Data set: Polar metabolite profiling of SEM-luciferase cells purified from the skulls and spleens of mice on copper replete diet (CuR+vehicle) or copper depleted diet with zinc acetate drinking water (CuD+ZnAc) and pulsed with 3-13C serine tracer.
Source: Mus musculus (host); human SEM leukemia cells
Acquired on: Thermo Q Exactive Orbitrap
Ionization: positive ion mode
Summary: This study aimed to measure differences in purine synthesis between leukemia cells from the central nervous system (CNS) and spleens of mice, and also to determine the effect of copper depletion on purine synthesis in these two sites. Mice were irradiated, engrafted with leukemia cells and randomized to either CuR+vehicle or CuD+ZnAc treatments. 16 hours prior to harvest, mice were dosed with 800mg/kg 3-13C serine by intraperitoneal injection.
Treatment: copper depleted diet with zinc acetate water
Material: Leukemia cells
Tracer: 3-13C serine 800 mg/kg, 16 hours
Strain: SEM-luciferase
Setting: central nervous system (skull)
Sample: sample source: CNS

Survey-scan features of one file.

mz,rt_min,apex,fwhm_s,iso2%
988.289,11.99,1.3e5,12,-
823.957,11.99,1.3e5,8,-
546.954,11.99,1.2e5,7,-
271.219,11.99,1.1e5,13,-
245.053,11.99,1.1e5,70,-
112.050,12.01,6.2e5,20,-
628.032,12.01,2.9e5,13,-
234.072,12.01,2.3e5,30,-
324.045,12.01,2.2e5,14,-
681.450,12.01,1.7e5,47,-
844.388,12.01,1.6e5,16,-
266.043,12.01,1.5e5,13,-
543.924,12.01,1.4e5,10,-
310.099,12.01,1.3e5,49,-
420.296,12.01,1.2e5,63,-
172.188,12.01,1.1e5,122,-
206.053,12.03,7.2e5,20,-
176.139,12.03,6.9e5,111,-
243.959,12.03,5.7e5,19,-
266.959,12.03,4.9e5,30,-
322.979,12.03,3.2e5,16,-
527.923,12.03,3.0e5,13,-
358.013,12.03,1.7e5,19,-
723.479,12.03,1.3e5,80,-
256.221,12.03,1.1e5,48,-
219.054,12.03,1.1e5,29,-
239.134,12.05,3.7e5,46,-
830.559,12.05,3.3e5,13,-
147.112,12.05,2.1e5,25,-
284.982,12.05,1.9e5,21,-
364.186,12.05,1.6e5,13,-
259.931,12.05,1.3e5,14,-
154.086,12.05,1.3e5,73,-
830.812,12.08,1.3e5,10,-
340.012,12.10,1.6e5,27,-
245.188,12.10,1.3e5,86,-
427.062,12.10,1.2e5,13,-
181.060,12.10,1.1e5,90,-
428.059,12.12,4.8e5,17,-
370.995,12.12,1.1e5,13,-
